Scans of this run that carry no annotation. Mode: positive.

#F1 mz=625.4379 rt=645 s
184.0735   100; 185.0717   19; 283.2594   13; 285.8126   13; 312.3083   11; 314.8642   11; 318.2314   31; 327.8900   11; 444.1610   11; 477.3474   13

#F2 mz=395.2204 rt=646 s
157.0140   49; 158.9952   76; 167.0382   55; 170.9941   72; 174.9903   91; 184.9830   60; 189.0088   100; 199.0261   58; 203.0217   60; 213.0411   72

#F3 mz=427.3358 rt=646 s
167.1040   6; 169.1199   7; 189.0302   7; 202.0361   6; 311.2935   8; 312.3542   8; 315.1234   13; 316.1250   6; 347.2039   6; 427.3384   100

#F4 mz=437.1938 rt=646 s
154.9681   22; 159.9754   48; 168.0083   22; 170.0030   28; 173.0073   24; 173.9844   30; 174.9893   23; 175.0160   23; 188.9994   31; 437.1956   100

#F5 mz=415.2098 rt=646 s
145.9799   14; 163.9954   12; 168.0135   14; 186.0294   14; 187.0250   15; 195.0672   20; 205.0720   14; 245.0292   12; 320.1503   15; 413.3258   100

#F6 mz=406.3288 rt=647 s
150.9698   55; 178.1185   69; 196.1096   76; 206.1262   61; 213.1800   70; 221.9604   67; 238.0788   100; 241.2000   71; 255.2433   57; 301.1866   74

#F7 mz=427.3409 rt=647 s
145.9880   4; 146.0617   4; 167.1093   11; 177.0112   4; 177.0327   4; 189.0125   20; 193.9160   5; 301.1413   8; 315.1157   11; 427.3399   100

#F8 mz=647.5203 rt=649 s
145.0836   4; 184.0708   100; 185.0794   11; 647.5114   3

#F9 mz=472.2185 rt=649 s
172.1146   100; 173.1168   22; 184.0175   15; 191.9710   33; 204.0205   19; 205.9830   16; 216.0119   16; 234.0190   31; 240.0779   18; 262.0112   23

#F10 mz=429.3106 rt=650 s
166.0858   5; 167.1021   6; 189.0214   5; 233.1991   4; 309.2727   6; 311.2955   18; 315.1204   6; 316.1221   4; 427.2744   6; 427.3399   100

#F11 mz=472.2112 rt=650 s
145.9642   28; 158.9997   23; 172.1137   100; 185.9904   43; 187.9792   21; 191.9741   49; 204.0108   42; 212.0506   20; 227.0637   21; 282.1281   50

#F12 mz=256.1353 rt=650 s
145.9789   57; 146.9669   88; 148.9716   54; 162.9936   100; 174.9877   80; 177.9988   97; 179.0001   87; 184.0026   59; 186.9996   61; 238.1937   63

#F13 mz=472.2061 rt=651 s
161.9609   14; 172.1141   100; 183.9987   14; 185.9987   21; 191.9712   59; 198.0410   16; 204.0081   15; 216.0060   19; 248.0467   16; 282.1323   15

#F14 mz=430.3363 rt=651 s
146.1193   15; 167.1019   16; 189.0162   22; 198.1276   18; 227.0485   16; 262.1726   20; 302.1392   18; 311.2914   90; 312.2946   53; 428.3411   100

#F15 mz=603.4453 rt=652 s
149.1309   5; 163.1164   7; 174.0041   7; 227.8199   7; 270.2389   5; 372.3169   6; 383.0132   5; 389.2542   5; 601.4821   5; 603.4413   100

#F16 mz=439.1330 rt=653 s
154.9713   13; 157.0163   12; 168.9799   13; 172.1089   12; 172.1278   20; 180.0649   16; 213.0827   14; 260.1716   13; 413.2255   13; 437.1952   100

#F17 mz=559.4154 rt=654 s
146.9914   7; 172.1448   7; 177.1208   6; 191.8908   6; 274.0676   7; 282.2777   11; 289.7703   6; 421.2906   8; 557.4210   6; 559.4187   100

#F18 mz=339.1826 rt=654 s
149.0484   24; 149.1325   26; 185.0133   23; 203.0295   26; 213.0115   22; 303.3059   51; 321.3079   83; 336.2563   28; 337.1084   30; 337.2524   100

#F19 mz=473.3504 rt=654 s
172.1120   54; 173.1260   8; 191.1359   3; 196.1073   4; 207.0242   3; 216.0445   3; 262.0204   3; 471.3734   20; 471.4393   3; 473.3464   100

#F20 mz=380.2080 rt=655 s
157.0115   44; 167.0352   42; 170.9954   68; 174.9877   47; 184.9865   53; 185.0123   84; 189.0052   100; 198.9992   58; 199.0208   51; 203.0232   42

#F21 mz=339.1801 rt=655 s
145.0174   31; 154.9643   27; 189.0779   29; 199.0277   34; 270.1263   33; 317.1058   31; 321.3106   38; 337.2047   38; 337.2533   100; 339.1758   30

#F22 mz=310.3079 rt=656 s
149.0177   17; 161.0942   100; 161.1382   26; 164.8704   18; 170.1014   18; 204.0844   36; 228.2392   19; 260.0197   21; 270.2721   35; 291.1224   20

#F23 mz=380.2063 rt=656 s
145.0132   32; 153.0160   40; 155.0014   33; 167.0337   34; 169.0030   33; 170.9954   57; 174.9866   73; 185.0088   100; 199.0022   57; 199.0249   41

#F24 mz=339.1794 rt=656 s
149.1388   49; 159.0813   39; 170.0267   41; 259.0217   41; 303.3064   92; 304.3058   53; 321.3204   57; 337.0957   50; 337.2197   48; 337.2539   100

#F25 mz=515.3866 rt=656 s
245.0380   8; 256.2623   52; 257.2661   17; 263.0258   7; 283.2604   19; 284.2611   16; 315.1060   8; 513.5044   22; 513.5450   9; 515.3918   100

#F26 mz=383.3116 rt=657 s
155.0138   12; 162.9926   12; 172.9890   15; 174.0046   14; 183.0473   21; 187.0014   21; 192.9956   15; 201.0026   14; 206.0168   12; 383.3112   100

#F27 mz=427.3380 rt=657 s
144.9912   10; 153.9968   8; 189.0125   16; 237.1141   9; 301.1535   18; 302.1463   10; 311.2953   25; 315.1247   21; 323.2308   8; 427.3417   100

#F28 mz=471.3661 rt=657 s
153.0108   6; 155.9895   6; 165.1837   6; 172.1161   48; 173.1196   13; 210.0882   5; 317.3574   4; 338.2113   5; 469.3564   11; 471.3611   100

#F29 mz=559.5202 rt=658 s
276.2383   18; 296.1237   17; 318.2506   19; 419.2707   20; 420.3824   43; 486.4236   100; 487.4316   50; 488.4378   32; 504.3515   19; 559.5181   62

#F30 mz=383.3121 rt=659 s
172.1108   4; 181.9421   4; 190.9931   5; 198.9443   5; 200.0251   5; 207.0178   4; 215.0361   5; 247.2420   4; 249.1508   4; 383.3120   100

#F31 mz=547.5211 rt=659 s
408.3753   15; 408.4214   24; 410.3970   16; 474.4307   87; 474.4941   17; 474.5166   18; 475.4322   32; 476.4460   18; 545.3965   91; 547.5149   100

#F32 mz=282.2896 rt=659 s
150.1316   41; 153.0875   41; 170.8737   42; 172.1694   57; 186.1868   62; 199.8709   44; 230.8668   63; 240.1163   43; 240.2670   100; 242.3028   41

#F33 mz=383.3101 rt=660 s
153.0224   5; 172.9909   5; 187.0156   3; 188.0256   3; 191.0273   4; 201.0051   4; 205.0112   3; 213.0190   3; 265.0784   3; 383.3119   100

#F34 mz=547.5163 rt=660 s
172.0368   13; 206.9085   13; 251.2422   15; 408.3818   25; 421.1912   14; 474.4374   100; 475.4414   49; 545.4118   68; 545.4680   26; 547.5169   100

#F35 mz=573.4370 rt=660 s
157.9681   5; 192.0105   5; 242.8568   5; 256.0515   6; 277.2120   24; 278.2165   6; 334.2307   5; 379.8938   5; 571.3297   9; 573.4299   100

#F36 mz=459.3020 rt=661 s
173.9701   4; 176.9880   4; 184.0674   4; 210.1099   5; 212.0974   5; 252.0845   5; 339.3346   4; 412.2349   4; 457.2719   31; 457.3484   100

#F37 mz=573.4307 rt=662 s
169.0069   4; 203.8969   3; 209.1296   4; 247.2100   3; 277.2076   5; 430.5282   3; 461.1452   4; 567.9586   3; 571.2919   5; 573.4349   100

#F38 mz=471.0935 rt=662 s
172.1131   100; 173.1160   9; 215.8837   8; 227.9454   8; 286.0350   10; 288.0345   10; 299.0568   10; 332.9715   9; 469.3266   10; 469.3594   11

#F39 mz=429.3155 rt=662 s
153.9998   3; 183.9979   3; 189.0165   5; 198.0062   3; 301.1402   3; 311.2934   9; 315.1162   3; 315.1449   3; 427.3468   13; 429.3183   100

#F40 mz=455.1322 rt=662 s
145.1045   94; 170.9975   90; 177.0047   97; 245.0889   85; 283.2695   94; 315.1122   100; 324.0817   96; 382.6722   85

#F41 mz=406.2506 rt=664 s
165.0688   2; 178.0762   5; 179.0841   3; 180.0811   5; 181.0901   3; 196.1109   20; 197.1144   3; 390.2230   4; 391.2282   2; 406.2518   100

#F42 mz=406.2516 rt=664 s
165.0701   2; 178.0776   3; 179.0848   2; 180.0799   4; 181.0854   3; 196.1118   15; 197.1129   3; 390.2216   4; 391.2222   2; 406.2521   100

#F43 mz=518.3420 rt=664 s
220.0401   76; 516.3854   100

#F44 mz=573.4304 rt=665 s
152.0584   3; 173.1310   4; 205.8886   3; 232.1676   3; 277.2107   3; 442.1667   4; 447.2735   3; 500.4457   4; 571.3979   4; 573.4324   100

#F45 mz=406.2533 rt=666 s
165.0706   4; 178.0773   10; 179.0871   4; 180.0801   10; 181.0863   7; 196.1115   24; 197.1168   3; 390.2206   5; 391.2232   4; 406.2528   100

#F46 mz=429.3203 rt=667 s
145.9644   5; 171.0126   3; 189.0099   2; 311.2929   20; 311.3474   3; 312.3141   4; 315.1081   4; 315.1301   4; 427.3296   6; 429.3211   100

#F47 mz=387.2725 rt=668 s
167.0157   4; 172.1141   17; 174.1298   4; 177.0065   4; 201.9366   8; 211.9327   5; 215.9602   4; 324.3336   5; 341.1794   5; 385.2931   100

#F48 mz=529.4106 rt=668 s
157.0335   6; 199.0608   6; 247.2251   6; 270.0621   7; 277.2077   11; 392.2263   5; 399.2537   6; 431.2528   7; 451.0768   6; 529.4102   100

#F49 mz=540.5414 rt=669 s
256.2658   100; 257.2669   16; 257.3076   10; 283.2692   41; 284.3008   43; 285.2965   12; 311.2916   82; 312.2980   22; 538.3488   32; 540.5350   76

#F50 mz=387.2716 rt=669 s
168.9814   4; 172.1179   10; 201.9445   6; 226.0293   3; 282.2727   4; 324.3245   5; 385.2343   4; 385.2932   100; 385.3372   18

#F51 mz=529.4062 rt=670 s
153.1030   3; 199.1332   3; 215.1362   3; 221.0199   3; 231.0599   4; 235.1051   3; 245.0361   3; 266.9371   3; 486.8557   3; 529.4075   100

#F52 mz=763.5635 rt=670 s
146.9928   10; 164.0087   15; 184.0722   100; 185.0787   26; 284.7603   10; 318.2450   13; 337.1939   9; 347.9518   9; 389.2390   10; 402.3746   11

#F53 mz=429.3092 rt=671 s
167.1086   18; 181.0331   19; 189.0157   13; 259.1292   13; 301.1389   29; 311.2950   100; 312.3014   13; 315.1214   25; 316.1156   13; 427.3410   26

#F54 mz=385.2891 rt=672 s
146.9928   5; 158.9749   5; 173.0607   5; 201.9439   22; 248.9273   5; 280.9959   5; 324.3279   14; 324.3646   6; 383.3160   8; 385.2941   100

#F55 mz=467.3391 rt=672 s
152.8373   22; 157.0844   39; 172.1170   100; 176.0072   23; 227.9804   24; 253.2724   24; 335.1492   22; 428.8400   22; 465.2693   76; 465.3508   30

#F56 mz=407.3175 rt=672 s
165.0672   49; 178.0750   25; 179.0849   24; 180.0802   36; 181.0888   22; 194.0958   13; 196.1127   100; 390.2212   14; 405.2649   67; 407.3164   22

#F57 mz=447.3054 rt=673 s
156.0822   67; 159.0948   78; 187.9813   69; 203.1844   89; 212.0728   71; 215.0979   60; 232.0532   92; 337.1755   100; 337.2265   65; 445.3449   87

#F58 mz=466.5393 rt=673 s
172.1100   6; 178.0095   6; 180.0125   5; 193.0437   6; 202.0439   8; 214.9995   9; 285.1398   6; 335.1938   6; 464.3476   6; 466.5370   100

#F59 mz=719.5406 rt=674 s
151.9679   5; 181.0104   5; 184.0725   17; 211.0628   6; 258.9875   6; 306.9683   5; 318.2359   6; 575.4987   7; 576.5272   6; 719.5444   100

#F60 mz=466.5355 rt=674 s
145.0256   4; 149.1284   5; 170.1178   5; 172.1187   10; 173.0789   6; 195.9817   5; 253.8052   6; 265.0380   6; 318.2433   6; 466.5345   100

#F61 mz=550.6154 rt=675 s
170.9960   79; 204.9107   79; 214.0258   73; 282.2844   100; 365.1471   95; 420.7776   74; 478.3242   73; 493.4324   74; 548.6213   77

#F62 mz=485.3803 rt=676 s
172.1298   5; 178.9256   3; 208.1754   4; 228.2363   6; 251.0491   3; 277.2273   4; 301.0720   5; 317.1361   4; 483.2699   4; 485.3840   100

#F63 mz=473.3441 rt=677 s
165.0190   2; 169.0179   2; 172.1152   36; 173.1165   6; 174.1071   3; 286.0342   2; 471.3094   3; 471.3760   5; 471.4407   2; 473.3427   100

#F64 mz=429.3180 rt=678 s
159.9839   3; 167.1137   3; 189.0142   5; 259.0992   3; 280.0128   3; 311.2907   13; 382.2693   3; 427.2457   8; 427.3428   6; 429.3199   100

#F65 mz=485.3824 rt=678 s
172.1150   12; 213.0791   11; 240.0238   8; 253.7291   7; 256.2603   8; 283.2642   11; 343.9883   8; 483.3561   15; 483.3971   10; 485.3768   100

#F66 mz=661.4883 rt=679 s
184.0763   38; 185.0675   12; 208.0027   7; 277.9508   7; 297.9360   9; 318.2377   8; 356.7026   8; 505.3476   9; 653.9541   7; 661.4929   100

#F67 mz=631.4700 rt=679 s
155.1076   67; 155.1406   84; 170.0087   79; 248.1219   76; 318.2351   100; 320.2611   64; 326.3142   79; 336.2657   65; 344.2162   61; 603.4235   67

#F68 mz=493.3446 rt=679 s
172.8594   100; 173.8648   73; 177.0297   50; 183.2291   58; 190.8975   44; 200.8605   96; 289.7892   52; 318.7935   85; 336.8272   49; 491.3455   67

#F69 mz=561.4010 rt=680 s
178.0100   7; 185.0152   5; 250.1814   8; 277.2467   6; 281.2945   11; 282.2772   10; 318.2426   6; 559.4177   11; 559.5442   8; 561.4007   100

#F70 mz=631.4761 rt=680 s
184.0805   1; 197.0411   2; 265.2456   1; 282.0575   2; 284.1331   1; 297.1228   2; 318.2368   2; 320.2888   2; 546.8089   2; 631.4747   100

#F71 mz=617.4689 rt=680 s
188.1472   51; 233.1876   60; 239.8722   50; 292.1140   45; 318.2404   58; 342.3262   45; 391.8427   50; 447.4538   44; 512.0823   48; 615.5165   100

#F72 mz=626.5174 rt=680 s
195.1218   92; 223.0574   91; 247.0544   80; 269.2800   76; 283.2832   74; 285.0037   97; 318.2378   100; 350.2411   70; 355.0503   80; 624.3699   80

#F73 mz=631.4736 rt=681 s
157.9963   3; 210.0400   4; 225.0469   4; 240.0578   4; 240.9481   3; 337.2678   4; 355.0685   4; 357.0680   4; 629.4393   5; 631.4800   100

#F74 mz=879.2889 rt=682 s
172.1165   18; 286.0405   4; 471.1032   100; 472.1077   22; 473.1035   54; 474.1067   10; 475.0982   5

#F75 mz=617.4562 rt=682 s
163.0182   53; 170.1245   53; 226.9205   83; 277.2468   89; 305.0492   62; 316.2122   56; 318.2358   100; 319.2283   89; 335.3518   81; 336.1273   56

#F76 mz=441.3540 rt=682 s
145.0118   7; 170.9758   5; 171.0077   6; 174.0068   6; 176.0312   6; 184.0730   9; 184.0975   6; 185.1111   6; 231.9915   6; 441.3548   100

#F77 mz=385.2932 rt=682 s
160.9975   10; 185.0088   11; 188.0196   17; 214.0996   11; 230.0362   9; 294.3119   10; 294.9350   9; 324.3204   10; 324.3467   10; 385.2984   100

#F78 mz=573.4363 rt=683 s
167.0324   6; 170.8970   6; 241.0872   6; 286.8469   6; 502.4480   12; 503.4581   5; 507.0978   5; 571.3881   5; 571.8567   8; 573.4396   100

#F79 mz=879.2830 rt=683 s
172.1149   17; 173.1201   4; 286.0367   4; 471.1065   100; 471.2191   3; 472.1064   23; 473.1013   63; 474.1018   13; 475.1057   8

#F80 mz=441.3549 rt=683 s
184.0806   5; 191.0280   4; 196.9911   4; 200.0169   4; 255.0905   5; 259.0764   5; 342.2625   4; 363.1649   4; 439.2280   7; 441.3534   100

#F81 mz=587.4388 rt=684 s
156.1378   36; 172.1091   42; 248.8218   32; 284.1574   39; 290.2184   100; 293.2489   34; 318.2504   42; 338.2002   38; 473.7903   38; 531.2536   43

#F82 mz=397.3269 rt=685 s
151.9758   11; 155.1109   10; 169.0793   9; 171.0616   8; 186.0046   14; 191.0075   8; 195.9395   9; 219.0211   10; 300.1508   9; 397.3254   100

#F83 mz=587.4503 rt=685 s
155.9942   6; 157.0987   5; 177.8950   4; 237.0116   4; 251.2030   4; 266.9319   5; 318.2601   4; 554.3408   4; 554.8452   4; 587.4509   100

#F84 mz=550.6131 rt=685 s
159.9907   89; 215.0250   68; 220.1328   73; 239.8217   68; 269.0631   68; 270.2629   100; 286.2362   74; 296.3197   82; 299.2346   92; 418.8223   82

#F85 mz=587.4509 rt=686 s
172.1153   3; 172.1352   4; 212.0328   3; 256.9839   3; 320.2550   3; 349.9453   3; 361.2064   3; 373.2740   3; 466.1171   3; 587.4451   100

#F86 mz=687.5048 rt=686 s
167.0171   5; 190.0040   5; 195.2225   4; 207.0065   4; 328.2759   5; 405.2940   4; 485.8707   5; 525.8980   5; 685.4700   5; 687.5065   100

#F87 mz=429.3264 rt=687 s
167.1066   25; 170.9995   25; 185.1175   17; 187.0283   21; 189.0107   25; 214.0512   21; 309.2817   19; 311.2960   100; 312.2944   39; 427.3347   37

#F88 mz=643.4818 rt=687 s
172.1133   6; 203.0994   6; 283.2730   6; 284.2706   5; 348.2159   5; 447.2845   6; 530.4474   5; 641.3751   13; 641.4287   10; 643.4790   100

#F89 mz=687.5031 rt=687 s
149.0986   7; 241.0904   8; 267.1439   9; 373.2880   7; 399.2730   9; 460.1115   7; 533.1960   10; 684.9591   8; 685.4915   11; 687.5037   100

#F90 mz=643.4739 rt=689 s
225.0483   10; 255.2587   8; 283.2667   17; 286.0299   6; 303.0030   6; 335.3353   10; 525.2461   6; 640.4009   7; 641.3661   10; 643.4731   100

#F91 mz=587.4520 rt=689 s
154.9946   3; 175.1282   2; 367.0323   2; 415.2643   2; 448.3125   2; 465.2378   2; 505.9680   2; 584.2859   2; 585.4701   2; 587.4434   100

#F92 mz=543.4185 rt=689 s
163.0651   4; 228.0585   4; 256.2672   16; 257.2630   5; 285.2869   4; 311.2946   9; 318.2286   9; 540.5294   5; 541.5359   9; 543.4232   100

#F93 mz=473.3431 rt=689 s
172.1146   100; 173.1214   10; 174.1086   5; 281.2547   3; 471.3570   6; 473.3414   85

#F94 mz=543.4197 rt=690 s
153.8850   4; 218.0128   3; 244.0416   5; 256.2577   5; 279.0045   3; 283.2547   4; 284.2843   6; 311.2943   4; 541.5345   8; 543.4214   100

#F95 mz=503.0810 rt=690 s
172.1136   100; 173.1169   15; 243.2111   8; 263.8498   7; 320.2282   6; 332.3038   6; 344.7955   7; 487.2834   6; 500.3861   9; 501.3695   83

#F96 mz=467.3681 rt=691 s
154.9868   2; 159.9941   3; 172.1140   19; 185.0045   2; 228.8988   2; 234.0195   3; 286.0416   3; 465.3459   4; 465.4137   2; 467.3698   100

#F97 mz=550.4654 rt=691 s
172.1106   62; 181.0137   67; 204.0780   55; 207.8979   71; 239.1567   64; 241.0374   55; 252.0860   55; 298.3356   100; 299.3534   60; 329.9550   77

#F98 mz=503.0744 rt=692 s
172.1139   100; 173.1143   11; 174.1078   6; 217.0672   5; 248.0582   6; 281.8617   5; 332.2151   5; 500.4039   7; 501.3763   39; 501.4312   24

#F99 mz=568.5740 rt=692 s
283.2605   30; 284.2950   100; 284.3354   14; 285.2974   18; 302.2956   6; 311.2911   53; 312.3292   39; 313.3267   9; 318.9711   6; 566.3804   6

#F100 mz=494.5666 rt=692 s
172.8617   5; 218.8718   5; 224.0920   3; 273.7958   4; 274.8041   4; 275.9372   3; 291.8019   6; 318.7893   7; 409.8055   4; 494.5631   100

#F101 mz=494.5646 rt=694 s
156.0777   3; 163.0727   3; 180.0100   3; 181.0892   3; 183.2169   3; 313.2954   4; 397.7883   3; 408.7827   3; 456.2447   3; 494.5650   100

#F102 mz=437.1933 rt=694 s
149.0204   13; 153.9824   11; 164.9991   11; 174.9907   10; 217.1960   9; 260.2500   11; 275.0067   10; 283.1998   11; 303.1192   16; 437.1924   100

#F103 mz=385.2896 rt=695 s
171.1005   5; 172.1236   6; 201.9525   11; 204.0918   7; 211.9390   6; 217.0088   6; 227.0410   6; 310.1705   6; 324.3159   7; 385.2882   100

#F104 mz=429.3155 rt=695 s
167.1122   2; 171.0014   2; 189.0116   3; 215.0395   2; 311.2939   11; 312.3074   5; 315.1175   3; 427.3393   4; 427.3927   2; 429.3153   100

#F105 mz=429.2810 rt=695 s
145.0125   19; 172.1242   26; 301.1411   52; 311.2926   35; 311.3429   22; 312.2935   20; 315.1191   25; 427.2493   100; 427.3322   42; 427.3730   26

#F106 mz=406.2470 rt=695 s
167.0842   25; 178.0768   49; 178.1118   22; 179.0775   21; 180.0799   100; 181.0856   62; 196.1098   99; 197.1319   33; 211.1297   34; 345.1452   22

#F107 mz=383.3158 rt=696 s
153.0167   36; 168.0489   31; 184.0404   34; 185.0264   34; 189.1557   38; 294.3141   37; 299.7046   31; 324.3260   100; 367.2606   34; 383.3172   33

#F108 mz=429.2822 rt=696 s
145.0798   25; 203.1351   18; 219.0141   21; 301.1418   56; 302.1518   17; 311.2897   30; 315.1231   22; 383.3165   17; 427.2404   100; 427.3395   59

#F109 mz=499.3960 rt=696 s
144.9718   3; 147.0461   3; 164.0120   4; 172.1131   3; 175.9812   3; 198.0379   3; 262.0146   6; 426.6667   3; 497.2877   4; 499.3975   100

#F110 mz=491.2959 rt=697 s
157.1054   33; 194.1162   37; 196.1029   41; 210.1054   42; 298.3498   47; 333.1637   36; 404.2816   34; 423.3095   100; 424.3010   36; 489.3145   79

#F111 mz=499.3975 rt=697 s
153.0921   4; 170.9832   3; 177.9406   4; 204.0383   3; 310.1646   4; 385.1746   4; 386.2948   4; 425.2674   4; 497.3658   5; 499.3981   100

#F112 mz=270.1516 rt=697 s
162.9933   46; 172.9802   46; 177.0045   74; 179.0091   51; 189.0087   100; 190.0004   65; 191.0111   45; 219.0190   52; 228.2322   88; 237.0304   51

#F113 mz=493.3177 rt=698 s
149.0324   2; 171.0998   2; 199.0122   2; 213.7923   2; 318.7919   6; 390.8207   2; 423.3134   6; 491.3167   2; 491.3803   2; 493.3153   100

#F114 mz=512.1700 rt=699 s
184.0318   12; 256.2626   100; 257.2754   13; 258.0294   12; 276.0360   14; 283.2632   85; 330.2061   13; 403.1711   13; 439.2163   12; 473.0929   15

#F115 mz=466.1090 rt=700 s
172.1134   85; 173.1200   32; 205.0055   100; 219.0232   65; 229.0534   36; 230.0392   31; 247.0472   52; 281.0447   50; 464.3411   31; 466.1154   95

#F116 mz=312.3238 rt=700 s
148.9674   17; 159.0008   24; 161.0974   28; 162.9640   19; 174.0041   14; 177.0175   14; 206.0370   18; 242.2463   18; 270.2821   58; 312.3214   100

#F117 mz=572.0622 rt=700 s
170.0971   19; 172.1160   100; 471.9715   26; 473.9688   30; 529.0485   28; 531.0415   37; 547.0597   28; 549.0557   39; 549.1152   19; 563.0834   19

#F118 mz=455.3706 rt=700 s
181.0486   7; 190.0474   5; 209.1483   5; 256.2682   6; 278.1376   5; 287.0245   5; 306.0759   5; 341.1867   5; 365.1650   5; 455.3653   100

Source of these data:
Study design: Pseudomonas psychrophila JB418 was grown on 10% cheese curd agar and extracted with acetonitrile for LC-MS/MS. Individual biological replicates, a pooled replicate, medium controls and solvent blanks were analysed.
Medium: 10% cheese curd agar
Extract: acetonitrile
Method: Bruker compact qTOF, 90% methanol
Run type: medium control
Study: 20200311 Pseudomonas psychrophila sp JB418 MS2
Accession: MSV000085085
